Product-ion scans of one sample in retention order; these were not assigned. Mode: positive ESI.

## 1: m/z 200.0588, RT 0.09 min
[54.986, 6]
[71.950, 3]
[98.972, 100]
[99.007, 1]
[139.996, 22]
[158.991, 6]
[159.026, 11]

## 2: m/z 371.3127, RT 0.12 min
[59.063, 100]
[88.113, 51]
[102.132, 14]
[129.055, 30]
[133.091, 8]
[156.088, 4]
[158.090, 4]
[199.112, 5]
[199.155, 6]
[225.076, 5]
[241.172, 14]
[251.021, 5]
[270.149, 17]
[284.166, 21]
[310.936, 6]
[311.021, 12]
[313.130, 6]
[354.162, 6]
[354.207, 6]
[354.225, 6]
[354.357, 4]
[371.311, 56]

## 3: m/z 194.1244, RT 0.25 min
[58.064, 4]
[77.037, 6]
[79.050, 1]
[107.045, 44]
[135.038, 100]
[135.084, 2]
[152.118, 1]
[176.097, 4]

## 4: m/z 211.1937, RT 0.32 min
[65.041, 3]
[76.040, 13]
[76.049, 2]
[88.113, 100]
[91.056, 47]
[117.003, 4]
[119.087, 2]
[127.052, 3]
[139.045, 2]
[144.996, 13]
[147.013, 20]
[147.114, 5]
[151.032, 3]
[151.112, 8]
[165.053, 3]
[165.090, 3]
[169.100, 3]
[176.071, 4]
[193.086, 4]
[193.122, 4]
[194.082, 51]
[211.195, 25]

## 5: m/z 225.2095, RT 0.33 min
[60.085, 6]
[88.114, 19]
[102.129, 100]
[105.072, 11]
[123.084, 5]
[147.079, 7]
[148.038, 8]
[151.034, 7]
[161.119, 5]
[162.057, 4]
[165.066, 8]
[166.051, 10]
[179.063, 12]
[180.064, 7]
[189.127, 4]
[207.054, 7]
[207.073, 6]
[207.101, 8]
[207.141, 7]
[208.063, 9]
[208.096, 9]
[225.208, 30]

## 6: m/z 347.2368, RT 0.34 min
[88.114, 81]
[102.130, 2]
[121.066, 3]
[147.083, 2]
[171.106, 2]
[182.083, 2]
[216.990, 13]
[223.117, 3]
[255.115, 2]
[260.130, 3]
[265.107, 4]
[265.156, 2]
[287.046, 2]
[287.097, 4]
[301.118, 4]
[306.025, 2]
[311.112, 2]
[315.132, 3]
[329.117, 5]
[329.177, 4]
[330.016, 2]
[347.237, 100]

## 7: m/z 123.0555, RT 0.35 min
[50.017, 2]
[51.025, 3]
[52.020, 2]
[53.040, 14]
[78.032, 39]
[79.041, 3]
[80.048, 100]
[95.055, 1]
[96.042, 7]
[104.989, 2]
[106.025, 6]

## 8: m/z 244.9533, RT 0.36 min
[77.043, 2]
[78.046, 1]
[78.052, 2]
[80.949, 8]
[85.041, 2]
[103.056, 6]
[104.062, 34]
[104.991, 12]
[123.081, 3]
[151.112, 1]
[167.005, 2]
[169.089, 2]
[185.115, 2]
[185.129, 4]
[186.995, 5]
[187.022, 93]
[187.077, 2]
[204.048, 100]
[209.180, 4]
[227.182, 13]
[228.130, 4]
[244.954, 22]

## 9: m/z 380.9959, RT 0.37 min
[135.005, 1]
[181.087, 1]
[193.086, 1]
[216.990, 13]
[217.079, 3]
[238.992, 2]
[251.068, 2]
[251.124, 3]
[255.132, 20]
[283.095, 4]
[293.078, 1]
[298.996, 9]
[299.123, 100]
[303.157, 1]
[307.098, 2]
[321.109, 1]
[379.113, 1]
[380.995, 6]

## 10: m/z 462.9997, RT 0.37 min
[136.936, 3]
[216.991, 11]
[217.077, 4]
[232.961, 8]
[255.133, 19]
[277.143, 3]
[283.096, 10]
[298.999, 20]
[299.123, 100]
[311.134, 4]
[331.075, 4]
[365.140, 4]
[365.187, 4]
[380.998, 14]
[381.089, 6]
[381.125, 33]
[381.169, 14]
[403.046, 4]
[403.088, 3]
[403.135, 5]
[446.251, 3]
[462.996, 7]

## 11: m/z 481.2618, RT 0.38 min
[136.939, 100]
[202.970, 11]
[218.942, 62]
[234.919, 16]
[234.959, 17]
[235.069, 22]
[300.946, 61]
[301.074, 14]
[301.107, 11]
[315.100, 14]
[316.921, 76]
[316.974, 13]
[317.095, 99]
[331.071, 28]
[383.150, 20]
[383.182, 38]
[398.921, 11]
[398.969, 24]
[399.076, 17]
[399.110, 16]
[399.146, 17]
[399.186, 38]

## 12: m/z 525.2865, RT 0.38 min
[248.940, 10]
[271.093, 11]
[278.955, 16]
[279.095, 11]
[283.092, 7]
[293.114, 6]
[299.127, 8]
[311.111, 8]
[315.096, 18]
[325.106, 10]
[325.169, 9]
[331.079, 20]
[345.057, 10]
[345.129, 11]
[360.959, 53]
[361.032, 9]
[442.957, 13]
[443.030, 13]
[443.159, 12]
[443.207, 11]
[465.265, 10]
[525.283, 100]

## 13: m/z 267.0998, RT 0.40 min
[104.064, 1]
[104.993, 1]
[105.065, 1]
[123.042, 1]
[123.080, 1]
[137.058, 1]
[139.074, 1]
[169.052, 1]
[184.045, 1]
[187.027, 1]
[188.027, 1]
[191.105, 1]
[193.079, 2]
[207.146, 1]
[209.054, 1]
[209.084, 1]
[209.109, 1]
[221.113, 1]
[249.113, 1]
[249.146, 1]
[249.184, 1]
[267.099, 100]

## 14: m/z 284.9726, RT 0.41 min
[109.068, 3]
[113.060, 5]
[120.966, 43]
[121.102, 3]
[123.082, 6]
[123.120, 3]
[133.100, 3]
[153.029, 4]
[155.046, 9]
[164.111, 3]
[169.082, 4]
[197.073, 3]
[202.968, 78]
[203.060, 5]
[203.185, 5]
[209.116, 3]
[211.072, 5]
[225.116, 5]
[249.152, 3]
[267.155, 4]
[267.195, 18]
[284.973, 100]

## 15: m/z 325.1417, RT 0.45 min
[88.113, 62]
[97.065, 86]
[123.081, 56]
[137.058, 67]
[137.095, 57]
[139.075, 53]
[141.094, 65]
[155.073, 56]
[163.072, 74]
[173.134, 59]
[180.178, 86]
[181.077, 52]
[183.059, 65]
[194.083, 81]
[195.099, 75]
[208.166, 68]
[209.079, 93]
[247.123, 61]
[249.112, 92]
[265.137, 72]
[267.157, 100]
[307.181, 79]

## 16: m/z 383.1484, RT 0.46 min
[121.063, 35]
[123.042, 33]
[130.161, 17]
[137.041, 23]
[137.058, 41]
[137.096, 13]
[143.151, 16]
[180.054, 22]
[193.088, 18]
[209.070, 16]
[218.943, 16]
[237.119, 28]
[251.124, 28]
[253.081, 32]
[253.104, 100]
[253.145, 38]
[323.118, 13]
[323.179, 20]
[365.193, 21]
[365.234, 50]
[366.233, 31]
[366.249, 17]

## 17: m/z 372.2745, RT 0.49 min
[88.114, 75]
[100.114, 10]
[102.129, 18]
[123.082, 16]
[137.095, 9]
[147.114, 11]
[179.098, 9]
[205.086, 11]
[277.206, 13]
[301.173, 8]
[301.215, 9]
[331.141, 8]
[337.185, 19]
[337.205, 9]
[337.233, 14]
[354.183, 21]
[355.110, 28]
[355.179, 15]
[355.193, 8]
[355.214, 29]
[355.245, 12]
[372.278, 100]

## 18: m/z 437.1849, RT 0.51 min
[165.068, 10]
[180.077, 4]
[192.081, 10]
[193.089, 6]
[205.074, 4]
[206.082, 7]
[221.106, 19]
[249.111, 23]
[256.961, 5]
[289.179, 4]
[292.199, 5]
[303.189, 5]
[376.259, 16]
[377.078, 4]
[377.263, 92]
[378.267, 11]
[391.174, 5]
[407.179, 7]
[419.172, 59]
[419.223, 3]
[420.249, 4]
[437.185, 100]

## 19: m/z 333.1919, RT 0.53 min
[123.120, 1]
[147.048, 1]
[149.059, 4]
[150.060, 2]
[166.130, 1]
[167.115, 1]
[174.048, 1]
[174.063, 1]
[176.039, 2]
[221.169, 1]
[228.192, 2]
[243.098, 2]
[249.134, 4]
[259.120, 37]
[273.145, 2]
[280.241, 1]
[298.216, 2]
[315.184, 20]
[316.146, 2]
[316.199, 1]
[316.216, 1]
[333.194, 100]

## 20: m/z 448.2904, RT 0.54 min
[88.073, 2]
[88.114, 26]
[100.113, 2]
[102.131, 2]
[133.069, 4]
[155.109, 2]
[259.121, 2]
[281.177, 2]
[281.194, 2]
[297.140, 3]
[328.195, 4]
[328.204, 3]
[333.201, 3]
[412.232, 2]
[413.256, 2]
[413.284, 2]
[430.245, 2]
[431.209, 4]
[431.254, 12]
[431.269, 2]
[431.306, 2]
[448.292, 100]

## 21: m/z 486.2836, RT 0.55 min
[83.089, 2]
[88.112, 2]
[88.123, 1]
[100.115, 14]
[102.130, 1]
[105.077, 2]
[111.087, 2]
[121.064, 1]
[197.115, 1]
[267.127, 1]
[387.168, 1]
[387.191, 4]
[387.210, 1]
[433.295, 2]
[451.294, 3]
[469.356, 2]
[486.282, 100]

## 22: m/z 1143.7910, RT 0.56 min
[376.259, 69]
[393.286, 100]
[751.511, 30]
[768.535, 80]
[1143.785, 22]

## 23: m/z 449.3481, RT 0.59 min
[59.068, 1]
[74.098, 11]
[88.113, 2]
[89.117, 1]
[280.126, 1]
[293.182, 1]
[330.219, 1]
[376.260, 9]
[391.147, 1]
[414.272, 1]
[432.276, 1]
[449.349, 100]

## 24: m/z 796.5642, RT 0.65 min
[376.259, 51]
[393.287, 7]
[398.243, 2]
[421.317, 100]
[796.562, 18]

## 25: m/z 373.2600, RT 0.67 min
[59.064, 7]
[102.127, 1]
[156.051, 1]
[195.122, 1]
[206.123, 1]
[253.047, 1]
[271.938, 1]
[277.189, 1]
[283.153, 1]
[283.169, 1]
[284.169, 1]
[289.173, 1]
[289.202, 8]
[299.187, 28]
[313.152, 1]
[320.269, 1]
[338.257, 1]
[338.289, 2]
[355.253, 13]
[356.173, 1]
[356.254, 2]
[373.260, 100]

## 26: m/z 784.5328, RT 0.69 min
[308.195, 3]
[374.243, 3]
[375.060, 1]
[376.259, 100]
[392.254, 38]
[393.285, 68]
[409.267, 1]
[409.291, 2]
[767.503, 15]
[784.525, 22]

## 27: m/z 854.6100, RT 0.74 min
[88.114, 3]
[376.262, 1]
[392.255, 2]
[434.318, 1]
[463.364, 100]
[479.360, 59]
[854.603, 19]

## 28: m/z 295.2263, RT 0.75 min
[119.093, 7]
[138.064, 11]
[147.116, 5]
[149.135, 4]
[151.110, 7]
[161.134, 7]
[165.056, 8]
[166.056, 10]
[176.114, 5]
[179.147, 10]
[180.114, 4]
[193.116, 6]
[194.126, 12]
[212.140, 5]
[220.165, 5]
[221.119, 32]
[222.121, 100]
[277.186, 6]
[277.201, 7]
[277.217, 37]
[278.182, 59]
[278.211, 6]

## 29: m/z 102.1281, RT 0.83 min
[58.067, 1]
[60.048, 41]
[60.085, 27]
[72.085, 1]
[74.098, 1]
[102.129, 100]

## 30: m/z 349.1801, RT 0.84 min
[91.055, 4]
[105.034, 16]
[119.084, 9]
[153.058, 7]
[157.098, 6]
[165.095, 4]
[185.093, 4]
[200.081, 9]
[204.091, 4]
[213.091, 16]
[215.089, 4]
[227.124, 5]
[233.126, 4]
[249.133, 24]
[277.120, 54]
[289.152, 18]
[291.134, 14]
[296.909, 4]
[314.921, 6]
[321.184, 5]
[331.159, 12]
[349.179, 100]

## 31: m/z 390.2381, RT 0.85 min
[57.073, 4]
[60.081, 2]
[88.113, 6]
[88.125, 4]
[99.046, 1]
[99.083, 5]
[113.057, 4]
[171.107, 1]
[237.222, 5]
[288.179, 14]
[306.184, 42]
[330.214, 4]
[349.050, 9]
[355.291, 6]
[372.233, 3]
[372.255, 2]
[372.296, 2]
[373.225, 2]
[373.241, 2]
[390.235, 100]

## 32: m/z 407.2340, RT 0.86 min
[59.063, 26]
[84.082, 4]
[88.113, 3]
[121.096, 1]
[135.118, 3]
[149.023, 8]
[198.950, 2]
[244.896, 1]
[247.061, 3]
[260.135, 2]
[289.148, 2]
[303.174, 2]
[306.158, 4]
[322.182, 4]
[329.156, 5]
[347.154, 9]
[347.176, 3]
[389.209, 2]
[390.282, 5]
[398.779, 2]
[407.235, 100]

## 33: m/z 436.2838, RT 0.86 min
[55.055, 1]
[83.089, 3]
[88.077, 3]
[88.114, 48]
[99.042, 1]
[100.113, 17]
[123.079, 1]
[149.023, 4]
[157.085, 1]
[289.148, 1]
[359.164, 1]
[376.254, 3]
[376.284, 1]
[377.180, 1]
[436.284, 100]

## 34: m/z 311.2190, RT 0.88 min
[122.106, 2]
[123.119, 2]
[135.042, 4]
[137.131, 2]
[157.103, 3]
[161.099, 5]
[174.095, 2]
[192.110, 5]
[221.089, 3]
[232.125, 4]
[238.134, 2]
[251.199, 3]
[252.128, 4]
[252.145, 3]
[266.184, 2]
[293.153, 2]
[293.164, 7]
[293.244, 2]
[293.267, 5]
[294.176, 100]
[297.139, 4]
[311.216, 9]

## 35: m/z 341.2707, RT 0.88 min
[88.115, 5]
[91.056, 4]
[102.128, 4]
[129.071, 4]
[152.061, 4]
[153.074, 4]
[179.092, 7]
[185.096, 7]
[193.102, 10]
[205.104, 5]
[228.088, 3]
[229.048, 6]
[239.130, 4]
[247.055, 8]
[263.142, 80]
[263.164, 5]
[281.154, 100]
[283.172, 5]
[323.264, 4]
[324.160, 4]
[324.236, 6]
[324.244, 4]

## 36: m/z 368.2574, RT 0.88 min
[85.027, 2]
[88.113, 100]
[91.056, 3]
[102.132, 3]
[119.087, 11]
[120.084, 3]
[133.102, 2]
[197.097, 2]
[203.105, 2]
[215.101, 10]
[227.146, 2]
[252.133, 2]
[279.126, 9]
[293.208, 2]
[309.201, 8]
[333.163, 4]
[333.184, 5]
[333.270, 6]
[350.305, 4]
[351.195, 21]
[351.281, 5]
[368.262, 46]

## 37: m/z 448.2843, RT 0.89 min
[83.087, 3]
[88.114, 7]
[97.069, 5]
[100.112, 20]
[102.129, 2]
[111.018, 1]
[123.080, 3]
[171.115, 1]
[325.194, 7]
[418.187, 2]
[448.287, 100]

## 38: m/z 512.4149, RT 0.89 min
[88.115, 4]
[89.064, 3]
[119.085, 5]
[120.089, 3]
[133.084, 11]
[175.016, 4]
[177.111, 6]
[215.064, 3]
[216.056, 2]
[283.178, 3]
[315.102, 3]
[327.205, 36]
[333.128, 3]
[393.147, 7]
[394.146, 17]
[408.100, 2]
[434.187, 16]
[452.185, 2]
[477.355, 5]
[495.248, 5]
[495.407, 3]
[512.414, 100]

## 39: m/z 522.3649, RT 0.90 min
[88.113, 13]
[100.113, 1]
[100.125, 2]
[102.129, 25]
[107.088, 3]
[145.053, 2]
[269.098, 4]
[314.107, 4]
[337.273, 20]
[346.270, 4]
[381.249, 4]
[401.980, 4]
[479.219, 35]
[504.250, 6]
[505.236, 6]
[505.271, 3]
[522.364, 100]

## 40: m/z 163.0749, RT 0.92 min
[51.025, 4]
[77.040, 47]
[91.055, 2]
[102.967, 10]
[103.109, 3]
[105.035, 100]
[163.074, 85]

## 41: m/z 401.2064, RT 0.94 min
[59.064, 59]
[88.113, 10]
[88.125, 3]
[240.130, 6]
[256.970, 3]
[296.949, 5]
[341.092, 2]
[366.307, 5]
[369.140, 7]
[384.301, 20]
[401.203, 100]

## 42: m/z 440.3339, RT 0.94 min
[85.029, 5]
[88.116, 2]
[100.115, 2]
[123.084, 1]
[133.105, 1]
[144.123, 1]
[149.022, 2]
[151.143, 1]
[180.987, 1]
[195.142, 2]
[311.118, 2]
[320.004, 2]
[339.202, 2]
[339.224, 3]
[340.177, 2]
[377.210, 1]
[399.129, 2]
[423.216, 6]
[423.265, 4]
[423.321, 1]
[423.339, 1]
[440.337, 100]

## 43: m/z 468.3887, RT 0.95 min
[88.115, 2]
[89.062, 2]
[100.113, 5]
[104.106, 4]
[124.998, 8]
[133.088, 13]
[165.050, 2]
[177.107, 8]
[182.075, 3]
[184.072, 36]
[184.102, 10]
[195.123, 3]
[238.146, 2]
[283.179, 24]
[433.414, 5]
[451.351, 7]
[451.378, 3]
[468.389, 100]

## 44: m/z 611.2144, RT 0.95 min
[59.063, 10]
[100.112, 1]
[184.072, 1]
[356.056, 1]
[394.169, 2]
[473.351, 1]
[481.367, 2]
[507.048, 2]
[512.232, 15]
[538.216, 1]
[611.213, 100]

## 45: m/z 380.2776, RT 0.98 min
[84.080, 2]
[88.114, 100]
[91.056, 3]
[102.128, 11]
[119.087, 14]
[195.122, 20]
[215.957, 2]
[245.085, 3]
[245.119, 2]
[256.971, 5]
[279.099, 6]
[279.188, 2]
[289.170, 3]
[295.162, 3]
[317.173, 3]
[338.970, 4]
[363.163, 11]
[363.176, 2]
[363.186, 3]
[363.262, 5]
[363.297, 5]
[380.277, 90]

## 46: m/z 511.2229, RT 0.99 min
[83.049, 2]
[91.056, 1]
[102.128, 1]
[119.083, 1]
[119.088, 2]
[215.045, 8]
[226.154, 2]
[235.174, 1]
[333.115, 3]
[363.129, 1]
[393.117, 1]
[393.148, 21]
[407.131, 2]
[433.166, 5]
[451.204, 1]
[494.307, 3]
[511.222, 100]

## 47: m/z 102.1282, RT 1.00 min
[53.006, 1]
[57.072, 1]
[58.069, 1]
[60.048, 31]
[60.084, 26]
[74.098, 1]
[102.129, 100]

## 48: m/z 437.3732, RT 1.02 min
[81.075, 6]
[89.118, 4]
[136.076, 13]
[159.113, 4]
[193.104, 9]
[203.163, 4]
[210.184, 4]
[237.112, 5]
[256.963, 33]
[256.972, 4]
[308.208, 6]
[316.973, 5]
[377.116, 7]
[377.238, 14]
[385.308, 14]
[392.248, 16]
[402.327, 11]
[403.320, 9]
[419.342, 4]
[420.319, 31]
[420.353, 13]
[437.368, 100]

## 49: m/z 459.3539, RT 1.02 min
[59.064, 2]
[88.114, 4]
[321.216, 5]
[321.240, 2]
[339.214, 10]
[399.233, 8]
[401.172, 2]
[441.308, 5]
[442.215, 5]
[459.354, 100]

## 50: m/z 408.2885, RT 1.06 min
[57.071, 7]
[88.113, 100]
[149.022, 18]
[205.095, 8]
[222.122, 11]
[223.110, 21]
[288.168, 8]
[306.181, 58]
[316.167, 4]
[324.190, 17]
[324.208, 3]
[348.148, 3]
[349.188, 4]
[372.220, 14]
[372.237, 15]
[390.239, 79]
[391.224, 7]
[391.275, 10]
[391.296, 4]

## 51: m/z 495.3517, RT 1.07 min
[86.099, 4]
[88.114, 89]
[102.127, 7]
[104.106, 6]
[124.996, 6]
[184.072, 100]
[185.077, 35]
[258.089, 4]
[306.184, 7]
[324.190, 10]
[331.159, 4]
[372.233, 4]
[374.937, 5]
[390.230, 6]
[390.245, 9]
[408.252, 72]
[435.206, 7]
[437.194, 5]
[477.311, 27]
[477.336, 5]
[493.769, 4]
[493.799, 5]

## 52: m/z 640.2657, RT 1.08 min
[88.113, 22]
[171.135, 2]
[268.076, 4]
[553.156, 9]
[553.340, 2]
[640.263, 100]

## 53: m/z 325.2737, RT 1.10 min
[59.071, 4]
[88.113, 35]
[88.121, 8]
[95.085, 12]
[123.076, 7]
[123.116, 5]
[149.129, 8]
[155.089, 11]
[176.117, 6]
[180.175, 9]
[206.083, 24]
[208.173, 21]
[241.113, 13]
[265.148, 100]
[265.244, 14]
[266.156, 10]
[266.184, 28]
[283.178, 11]
[307.223, 7]
[307.259, 45]
[308.248, 6]
[325.277, 89]

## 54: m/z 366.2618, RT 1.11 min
[88.114, 100]
[100.114, 3]
[119.081, 1]
[119.091, 2]
[165.093, 2]
[181.063, 1]
[201.046, 3]
[223.104, 3]
[265.142, 7]
[265.163, 1]
[277.115, 2]
[279.093, 23]
[291.138, 3]
[306.128, 1]
[306.253, 1]
[331.255, 2]
[348.289, 3]
[349.176, 8]
[349.213, 4]
[349.277, 6]
[366.261, 38]

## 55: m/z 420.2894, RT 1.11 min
[69.044, 9]
[88.115, 100]
[100.116, 47]
[119.050, 6]
[136.072, 13]
[136.091, 10]
[165.053, 24]
[182.084, 32]
[195.136, 9]
[266.964, 5]
[268.982, 7]
[284.971, 9]
[297.010, 26]
[309.044, 5]
[312.997, 16]
[313.015, 15]
[325.041, 40]
[361.244, 8]
[374.310, 11]
[379.162, 11]
[385.274, 5]
[403.257, 11]

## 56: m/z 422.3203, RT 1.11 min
[60.085, 10]
[81.073, 6]
[85.031, 13]
[88.113, 65]
[100.129, 4]
[102.129, 100]
[119.090, 4]
[163.078, 5]
[219.173, 64]
[307.169, 13]
[327.044, 10]
[335.251, 17]
[337.236, 7]
[339.206, 14]
[362.142, 7]
[375.244, 11]
[377.265, 19]
[387.278, 4]
[404.319, 12]
[405.189, 8]
[405.212, 13]
[405.274, 27]

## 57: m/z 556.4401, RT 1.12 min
[88.121, 1]
[89.057, 1]
[89.062, 3]
[102.124, 3]
[119.088, 1]
[133.087, 12]
[177.114, 7]
[184.073, 9]
[221.146, 1]
[257.133, 3]
[269.078, 3]
[270.086, 4]
[271.072, 2]
[371.205, 5]
[371.234, 30]
[393.147, 1]
[406.245, 2]
[496.285, 4]
[511.212, 7]
[539.202, 8]
[539.409, 5]
[556.438, 100]

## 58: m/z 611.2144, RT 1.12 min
[59.066, 13]
[512.223, 5]
[551.310, 4]
[553.166, 2]
[611.216, 100]

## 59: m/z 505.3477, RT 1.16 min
[59.067, 3]
[88.113, 14]
[88.122, 2]
[123.080, 2]
[256.961, 3]
[268.083, 2]
[334.181, 2]
[350.219, 4]
[362.274, 7]
[363.267, 4]
[364.265, 3]
[364.284, 15]
[406.247, 3]
[406.255, 5]
[418.244, 70]
[422.224, 3]
[470.295, 2]
[505.343, 100]

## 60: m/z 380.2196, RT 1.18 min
[59.061, 8]
[88.113, 4]
[91.055, 4]
[93.080, 4]
[102.127, 68]
[119.082, 19]
[131.087, 8]
[133.088, 5]
[139.076, 5]
[154.937, 5]
[167.068, 31]
[177.109, 4]
[195.120, 40]
[203.164, 6]
[214.951, 8]
[215.961, 6]
[245.116, 100]
[279.087, 12]
[297.164, 5]
[363.183, 20]
[363.204, 43]
[363.307, 21]

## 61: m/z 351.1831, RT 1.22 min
[127.086, 1]
[133.027, 1]
[186.098, 2]
[212.147, 4]
[255.140, 3]
[256.131, 2]
[291.161, 100]
[291.195, 3]
[309.176, 5]
[333.204, 2]
[333.273, 5]
[334.189, 18]
[351.180, 7]

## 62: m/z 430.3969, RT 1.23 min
[59.065, 35]
[83.092, 6]
[88.114, 35]
[100.116, 16]
[101.113, 5]
[102.129, 15]
[149.135, 9]
[157.088, 7]
[240.097, 9]
[303.228, 10]
[304.142, 10]
[347.170, 16]
[371.289, 7]
[377.323, 9]
[386.253, 10]
[395.291, 10]
[395.307, 7]
[395.322, 17]
[412.225, 9]
[413.249, 9]
[413.305, 27]
[430.392, 100]

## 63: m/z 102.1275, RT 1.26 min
[57.076, 1]
[58.068, 2]
[58.077, 1]
[59.898, 1]
[60.048, 41]
[60.084, 25]
[72.084, 1]
[74.096, 1]
[102.130, 100]

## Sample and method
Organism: Mus musculus
Genotype: db/db
Material: kidney
Health: diabetic
Enos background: +/+
Title: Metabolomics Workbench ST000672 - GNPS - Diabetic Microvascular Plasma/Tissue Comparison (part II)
